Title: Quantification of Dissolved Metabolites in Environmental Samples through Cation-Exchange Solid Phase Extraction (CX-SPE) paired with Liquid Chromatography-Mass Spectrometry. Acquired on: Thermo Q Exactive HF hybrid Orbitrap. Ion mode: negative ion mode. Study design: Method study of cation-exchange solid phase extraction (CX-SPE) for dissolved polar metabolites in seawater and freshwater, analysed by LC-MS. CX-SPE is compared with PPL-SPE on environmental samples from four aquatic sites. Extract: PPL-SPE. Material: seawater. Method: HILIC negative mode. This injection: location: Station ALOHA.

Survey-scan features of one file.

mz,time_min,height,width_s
134.054,1.35,6.1e4,7
223.074,1.35,6.0e4,16
252.100,1.35,5.5e4,13
176.094,1.35,5.5e4,6
164.057,1.35,5.4e4,8
257.116,1.35,5.4e4,23
182.047,1.35,5.1e4,29
226.074,1.35,4.3e4,28
129.045,1.35,4.3e4,10
68.024,1.35,4.3e4,12
93.028,1.35,4.0e4,6
166.014,1.35,3.7e4,12
64.006,1.35,3.7e4,5
97.040,1.37,2.1e5,9
134.072,1.37,1.9e5,9
123.067,1.37,1.8e5,5
162.078,1.37,1.8e5,15
61.004,1.37,5.1e4,20
134.046,1.37,3.8e4,9
251.096,1.38,1.2e5,6
265.148,1.38,6.5e4,81
141.000,1.40,1.1e5,9
269.249,1.40,4.2e4,12
61.006,1.40,4.2e4,17
236.097,1.42,2.5e5,6
293.176,1.42,2.4e5,10
322.875,1.42,5.8e4,7
168.989,1.42,5.6e4,4
244.965,1.45,8.5e4,6
185.154,1.45,8.0e4,9
272.978,1.45,7.6e4,6
229.063,1.46,8.6e4,20
242.967,1.46,8.4e4,7
304.969,1.46,5.7e4,5
308.115,1.48,9.8e4,9
332.878,1.48,9.4e4,7
209.155,1.48,6.3e4,8
334.876,1.50,1.9e5,7
163.076,1.50,1.1e5,6
336.873,1.50,9.6e4,6
300.972,1.50,9.3e4,6
302.970,1.50,8.7e4,6
352.932,1.50,8.0e4,8
187.134,1.50,7.6e4,9
251.057,1.50,4.7e4,6
256.965,1.51,1.8e5,6
254.967,1.51,1.8e5,6
253.145,1.51,1.3e5,8
209.095,1.51,1.2e5,6
294.844,1.51,9.2e4,7
207.066,1.51,7.2e4,8
211.062,1.51,5.1e4,14
384.791,1.53,2.2e5,7
386.789,1.53,2.1e5,7
173.118,1.53,1.7e5,8
275.060,1.53,1.4e5,7
249.033,1.53,1.0e5,5
388.787,1.53,6.0e4,4
258.839,1.53,6.0e4,6
340.801,1.53,5.8e4,4
61.017,1.55,2.2e5,6
302.789,1.55,1.2e5,7
382.793,1.55,9.0e4,6
304.787,1.55,8.8e4,5
239.060,1.55,7.1e4,16
177.019,1.55,6.8e4,4
284.977,1.55,6.6e4,6
342.799,1.55,5.9e4,6
350.134,1.55,5.6e4,10
402.834,1.55,5.4e4,4
286.975,1.55,5.2e4,4
348.737,1.56,2.1e5,7
119.024,1.56,1.7e5,13
160.051,1.56,1.6e5,18
202.073,1.56,1.6e5,25
346.739,1.56,1.5e5,8
146.035,1.56,1.5e5,13
61.017,1.56,1.2e5,12
174.067,1.56,1.1e5,13
188.057,1.56,1.0e5,12
181.050,1.56,9.1e4,9
191.107,1.56,7.0e4,7
403.141,1.56,6.8e4,32
433.151,1.56,6.1e4,23
221.155,1.56,5.5e4,33
431.172,1.56,4.9e4,23
223.029,1.56,4.5e4,18
353.089,1.56,4.5e4,20
373.167,1.56,4.3e4,11
461.183,1.56,4.1e4,10
199.134,1.58,2.2e5,7
221.082,1.58,1.7e5,8
61.027,1.58,7.5e4,57
211.134,1.58,6.2e4,13
178.062,1.58,5.0e4,13
227.342,1.58,4.9e4,6
98.035,1.59,1.0e5,25
134.059,1.59,7.4e4,33
417.157,1.59,6.6e4,24
433.188,1.59,5.4e4,18
409.188,1.59,5.3e4,12
437.146,1.59,5.0e4,18
366.129,1.59,4.9e4,8
375.182,1.59,4.7e4,8
349.130,1.61,2.4e5,48
363.146,1.61,2.0e5,50
333.135,1.61,2.0e5,17
349.167,1.61,1.7e5,36
323.151,1.61,1.6e5,39
227.129,1.61,1.6e5,10
347.151,1.61,1.5e5,29
320.860,1.61,1.4e5,7
361.130,1.61,1.4e5,27
141.001,1.61,1.2e5,114
249.114,1.61,9.2e4,23
349.094,1.61,8.1e4,26
322.858,1.61,7.7e4,10
389.162,1.61,7.6e4,31
389.125,1.61,7.6e4,26
277.145,1.61,7.2e4,34
212.018,1.61,7.0e4,27
405.120,1.61,7.0e4,30
359.151,1.61,6.6e4,32
391.104,1.61,6.5e4,11
338.134,1.61,6.1e4,17
375.110,1.61,5.3e4,21
235.134,1.61,5.1e4,7
331.156,1.61,4.9e4,20
233.155,1.61,4.7e4,24
387.146,1.61,4.5e4,13
379.141,1.63,2.5e5,32
321.135,1.63,2.4e5,26
335.115,1.63,2.0e5,30
279.124,1.63,1.7e5,26
377.161,1.63,1.5e5,32
239.129,1.63,1.5e5,23
375.146,1.63,1.5e5,17
347.115,1.63,1.1e5,27
391.177,1.63,9.3e4,47
305.140,1.63,9.0e4,31
336.855,1.63,8.8e4,4
363.182,1.63,8.5e4,31
419.172,1.63,8.1e4,28
183.004,1.63,7.4e4,10
403.177,1.63,7.1e4,25
333.172,1.63,6.4e4,31
435.167,1.63,6.2e4,45
405.193,1.63,5.7e4,16
303.124,1.63,5.4e4,15
409.115,1.63,5.2e4,15
324.118,1.63,4.9e4,12
275.093,1.63,4.7e4,6
247.098,1.63,4.1e4,8
228.070,1.63,3.9e4,8
177.055,1.64,2.3e5,6
307.119,1.64,2.1e5,28
377.126,1.64,1.5e5,35
391.141,1.64,1.3e5,40
319.156,1.64,1.2e5,23
153.091,1.64,1.1e5,29
307.156,1.64,1.1e5,31
345.135,1.64,8.1e4,28
317.140,1.64,7.2e4,28
265.146,1.64,6.4e4,14
241.145,1.64,5.6e4,16
365.089,1.64,4.4e4,16
139.076,1.66,1.3e5,36
291.124,1.66,9.8e4,29
228.951,1.66,9.7e4,6
361.167,1.66,9.3e4,34
230.949,1.66,9.2e4,6
197.118,1.66,5.9e4,16
447.167,1.66,4.7e4,13
231.003,1.66,4.5e4,4
163.076,1.67,1.2e5,8
358.758,1.69,1.4e5,6
281.140,1.69,1.4e5,46
209.082,1.69,1.3e5,20
356.760,1.69,1.3e5,6
221.118,1.69,9.5e4,14
261.114,1.69,7.0e4,17
149.009,1.69,6.9e4,6
213.023,1.69,6.8e4,5
275.130,1.69,4.8e4,14
312.770,1.69,4.7e4,5
125.096,1.69,4.2e4,13
335.151,1.71,2.1e5,32
277.109,1.71,1.1e5,20
244.860,1.71,1.1e5,6
251.129,1.71,1.1e5,21
323.078,1.71,7.8e4,16
318.862,1.71,7.2e4,12
281.067,1.71,6.0e4,11
364.149,1.71,5.5e4,13
289.109,1.71,5.2e4,4
141.091,1.71,4.8e4,8
293.104,1.72,1.9e5,27
242.176,1.72,1.9e5,16
337.166,1.72,1.5e5,49
265.109,1.72,1.3e5,27
